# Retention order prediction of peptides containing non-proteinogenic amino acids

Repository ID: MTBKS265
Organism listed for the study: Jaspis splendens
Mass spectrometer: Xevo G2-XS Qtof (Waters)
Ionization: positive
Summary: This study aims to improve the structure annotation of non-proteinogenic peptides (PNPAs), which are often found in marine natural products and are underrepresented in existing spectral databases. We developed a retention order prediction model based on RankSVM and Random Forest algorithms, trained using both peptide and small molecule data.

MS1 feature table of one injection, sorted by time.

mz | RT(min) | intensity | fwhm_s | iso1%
139.965 | 12.93 | 4.2e2 | 1 | -
125.963 | 12.93 | 3.3e2 | 2 | -
144.984 | 12.94 | 3.6e2 | 1 | -
99.968 | 12.94 | 3.2e2 | 1 | -
143.954 | 12.94 | 3.1e2 | 1 | -
258.885 | 12.94 | 3.4e2 | 1 | -
96.969 | 12.94 | 3.0e2 | 0 | -
182.983 | 12.94 | 6.3e2 | 1 | -
200.970 | 12.94 | 2.8e2 | 0 | -
125.966 | 12.95 | 3.2e2 | 2 | -
137.971 | 12.95 | 3.2e2 | 1 | -
213.886 | 12.95 | 3.0e2 | 4 | -
140.956 | 12.95 | 6.5e2 | 1 | -
111.026 | 12.95 | 4.0e2 | 1 | -
124.961 | 12.95 | 3.0e2 | 0 | -
97.977 | 12.95 | 2.8e2 | 2 | -
165.980 | 12.95 | 2.6e2 | 2 | -
115.969 | 12.96 | 5.6e2 | 1 | -
300.891 | 12.96 | 4.8e2 | 1 | -
299.884 | 12.96 | 3.6e2 | 1 | -
100.512 | 12.96 | 3.3e2 | 1 | -
178.992 | 12.97 | 3.3e2 | 2 | -
158.005 | 12.97 | 2.6e2 | 1 | -
99.517 | 12.97 | 4.5e2 | 1 | -
184.987 | 12.97 | 4.4e2 | 0 | -
112.962 | 12.97 | 2.9e2 | 1 | -
131.927 | 12.97 | 5.0e2 | 2 | -
99.510 | 12.97 | 4.9e2 | 1 | -
100.508 | 12.97 | 3.9e2 | 1 | -
138.979 | 12.97 | 3.0e2 | 1 | -
111.020 | 12.97 | 6.3e2 | 3 | -
300.895 | 12.97 | 4.8e2 | 2 | -
115.963 | 12.97 | 3.7e2 | 3 | -
139.965 | 12.97 | 5.7e2 | 3 | -
143.958 | 12.98 | 6.0e2 | 2 | -
140.952 | 12.98 | 5.0e2 | 2 | -
149.986 | 12.98 | 3.4e2 | 3 | -
154.989 | 12.98 | 3.0e2 | 3 | -
138.976 | 12.98 | 4.9e2 | 3 | -
90.506 | 12.98 | 6.3e2 | 3 | -
99.014 | 13.00 | 3.7e2 | 2 | -
131.930 | 13.00 | 3.0e2 | 2 | -
512.819 | 13.01 | 3.0e2 | 2 | -
171.991 | 13.01 | 3.0e2 | 3 | -
147.966 | 13.01 | 2.7e2 | 3 | -
114.966 | 13.01 | 4.8e2 | 3 | -
126.973 | 13.01 | 3.2e2 | 1 | -
112.955 | 13.01 | 5.8e2 | 1 | -
223.989 | 13.01 | 3.5e2 | 1 | -
115.965 | 13.01 | 3.2e2 | 2 | -
139.975 | 13.01 | 2.9e2 | 3 | -
90.008 | 13.01 | 4.0e2 | 3 | -
111.026 | 13.01 | 3.1e2 | 1 | -
142.962 | 13.02 | 4.4e2 | 3 | -
512.825 | 13.02 | 3.5e2 | 0 | -
143.954 | 13.02 | 3.2e2 | 1 | -
303.878 | 13.02 | 3.2e2 | 1 | -
171.994 | 13.02 | 2.9e2 | 1 | -
204.971 | 13.02 | 2.7e2 | 1 | -
145.938 | 13.02 | 3.0e2 | 1 | -
112.018 | 13.02 | 3.0e2 | 1 | -
147.969 | 13.02 | 4.2e2 | 1 | -
183.961 | 13.02 | 3.1e2 | 1 | -
242.889 | 13.02 | 3.1e2 | 1 | -
145.954 | 13.02 | 2.6e2 | 4 | -
108.961 | 13.03 | 4.7e2 | 1 | -
149.959 | 13.03 | 2.9e2 | 2 | -
111.974 | 13.03 | 2.7e2 | 1 | -
201.008 | 13.03 | 2.6e2 | 1 | -
114.969 | 13.04 | 6.1e2 | 1 | -
117.944 | 13.04 | 3.9e2 | 1 | -
108.965 | 13.04 | 3.5e2 | 2 | -
90.513 | 13.04 | 2.8e2 | 1 | -
276.892 | 13.04 | 2.7e2 | 0 | -
117.936 | 13.04 | 6.5e2 | 2 | -
131.929 | 13.04 | 3.6e2 | 1 | -
263.862 | 13.04 | 2.8e2 | 1 | -
156.971 | 13.04 | 3.3e2 | 2 | -
99.514 | 13.05 | 6.0e2 | 1 | -
130.977 | 13.05 | 4.7e2 | 1 | -
114.972 | 13.05 | 5.1e2 | 2 | -
512.814 | 13.05 | 4.6e2 | 1 | -
171.992 | 13.05 | 3.5e2 | 1 | -
147.970 | 13.05 | 3.4e2 | 1 | -
156.965 | 13.05 | 5.6e2 | 2 | -
143.968 | 13.05 | 3.8e2 | 1 | -
303.886 | 13.06 | 3.8e2 | 2 | -
155.987 | 13.06 | 2.8e2 | 1 | -
453.787 | 13.06 | 4.0e2 | 1 | -
258.866 | 13.06 | 2.7e2 | 1 | -
182.986 | 13.06 | 4.5e2 | 1 | -
131.930 | 13.06 | 2.7e2 | 1 | -
115.966 | 13.06 | 3.0e2 | 3 | -
163.941 | 13.06 | 2.9e2 | 2 | -
97.974 | 13.06 | 5.1e2 | 2 | -
142.968 | 13.06 | 3.9e2 | 1 | -
176.969 | 13.06 | 3.1e2 | 3 | -
184.983 | 13.07 | 2.8e2 | 1 | -
182.982 | 13.07 | 6.6e2 | 2 | -
138.978 | 13.07 | 3.0e2 | 1 | -
91.506 | 13.07 | 2.7e2 | 1 | -
154.998 | 13.07 | 5.1e2 | 2 | -
112.961 | 13.08 | 3.0e2 | 1 | -
142.960 | 13.08 | 5.5e2 | 4 | -
184.960 | 13.08 | 4.3e2 | 1 | -
68.993 | 13.08 | 3.1e2 | 1 | -
182.955 | 13.08 | 3.9e2 | 1 | -
135.942 | 13.08 | 3.3e2 | 4 | -
99.512 | 13.08 | 3.3e2 | 1 | -
303.887 | 13.08 | 5.6e2 | 1 | -
112.952 | 13.08 | 3.7e2 | 2 | -
149.962 | 13.09 | 4.2e2 | 1 | -
117.945 | 13.09 | 3.0e2 | 1 | -
453.786 | 13.09 | 2.8e2 | 2 | -
159.972 | 13.09 | 5.3e2 | 1 | -
512.817 | 13.09 | 5.8e2 | 2 | -
139.960 | 13.09 | 3.4e2 | 0 | -
114.973 | 13.10 | 4.8e2 | 1 | -
159.962 | 13.10 | 5.7e2 | 1 | -
182.990 | 13.10 | 4.0e2 | 1 | -
135.946 | 13.10 | 4.8e2 | 1 | -
246.864 | 13.10 | 2.6e2 | 3 | -
143.957 | 13.10 | 4.1e2 | 3 | -
149.954 | 13.10 | 3.8e2 | 1 | -
258.878 | 13.10 | 3.3e2 | 1 | -
187.962 | 13.10 | 3.0e2 | 2 | -
184.986 | 13.10 | 2.7e2 | 2 | -
303.884 | 13.11 | 4.6e2 | 0 | -
114.963 | 13.11 | 2.8e2 | 1 | -
135.949 | 13.11 | 4.0e2 | 1 | -
99.511 | 13.11 | 3.0e2 | 3 | -
163.940 | 13.11 | 4.1e2 | 1 | -
176.971 | 13.12 | 3.5e2 | 1 | -
128.970 | 13.12 | 2.7e2 | 1 | -
453.780 | 13.13 | 3.9e2 | 1 | 10
246.866 | 13.13 | 3.1e2 | 1 | -
89.940 | 13.13 | 3.9e2 | 1 | -
142.962 | 13.14 | 4.9e2 | 1 | -
117.943 | 13.14 | 4.5e2 | 1 | -
131.929 | 13.14 | 3.1e2 | 4 | -
145.956 | 13.14 | 3.0e2 | 2 | -
107.949 | 13.14 | 2.6e2 | 1 | -
155.003 | 13.14 | 5.4e2 | 0 | -
184.961 | 13.14 | 4.6e2 | 2 | -
262.856 | 13.14 | 2.7e2 | 0 | -
112.959 | 13.14 | 2.6e2 | 2 | -
155.986 | 13.14 | 3.5e2 | 1 | -
513.830 | 13.14 | 2.7e2 | 0 | -
98.512 | 13.14 | 5.7e2 | 3 | -
262.859 | 13.15 | 3.9e2 | 0 | -
453.787 | 13.15 | 3.7e2 | 5 | -
145.942 | 13.15 | 3.5e2 | 1 | -
138.972 | 13.15 | 2.9e2 | 1 | -
159.972 | 13.15 | 5.4e2 | 1 | -
182.960 | 13.15 | 5.4e2 | 2 | -
89.514 | 13.16 | 2.9e2 | 1 | -
156.973 | 13.16 | 2.9e2 | 0 | -
142.966 | 13.16 | 3.5e2 | 1 | -
149.959 | 13.16 | 3.4e2 | 1 | -
263.861 | 13.16 | 2.6e2 | 2 | -
155.000 | 13.17 | 4.1e2 | 2 | -
163.940 | 13.17 | 5.4e2 | 1 | -
114.966 | 13.17 | 4.5e2 | 1 | -
114.973 | 13.17 | 4.7e2 | 1 | -
154.974 | 13.17 | 3.4e2 | 1 | -
182.988 | 13.17 | 2.6e2 | 1 | -
155.005 | 13.17 | 3.9e2 | 2 | -
182.961 | 13.17 | 6.2e2 | 1 | -
258.885 | 13.17 | 4.9e2 | 1 | -
140.958 | 13.17 | 4.0e2 | 1 | -
126.971 | 13.17 | 3.2e2 | 1 | -
90.513 | 13.17 | 3.1e2 | 1 | -
142.960 | 13.18 | 5.1e2 | 6 | -
130.975 | 13.18 | 4.5e2 | 2 | -
185.985 | 13.18 | 2.7e2 | 1 | -
176.973 | 13.18 | 2.7e2 | 1 | -
163.947 | 13.18 | 3.6e2 | 1 | -
182.985 | 13.18 | 3.4e2 | 1 | -
89.512 | 13.19 | 3.9e2 | 2 | -
263.869 | 13.19 | 4.3e2 | 1 | -
139.965 | 13.19 | 4.0e2 | 1 | -
155.987 | 13.19 | 2.9e2 | 2 | -
187.954 | 13.19 | 2.7e2 | 1 | -
143.931 | 13.19 | 3.1e2 | 1 | -
143.956 | 13.19 | 3.9e2 | 1 | -
98.519 | 13.19 | 2.9e2 | 1 | -
115.964 | 13.19 | 2.8e2 | 1 | -
118.945 | 13.20 | 4.8e2 | 2 | -
142.968 | 13.20 | 4.3e2 | 1 | -
98.509 | 13.20 | 3.5e2 | 1 | -
126.976 | 13.20 | 3.0e2 | 1 | -
512.822 | 13.20 | 4.2e2 | 3 | 43
112.956 | 13.20 | 2.6e2 | 1 | -
98.512 | 13.21 | 4.4e2 | 1 | -
263.865 | 13.21 | 4.3e2 | 2 | -
97.975 | 13.21 | 6.1e2 | 1 | -
89.508 | 13.21 | 5.1e2 | 0 | -
139.963 | 13.21 | 4.4e2 | 2 | -
303.882 | 13.21 | 3.7e2 | 2 | -
142.965 | 13.21 | 3.5e2 | 1 | -
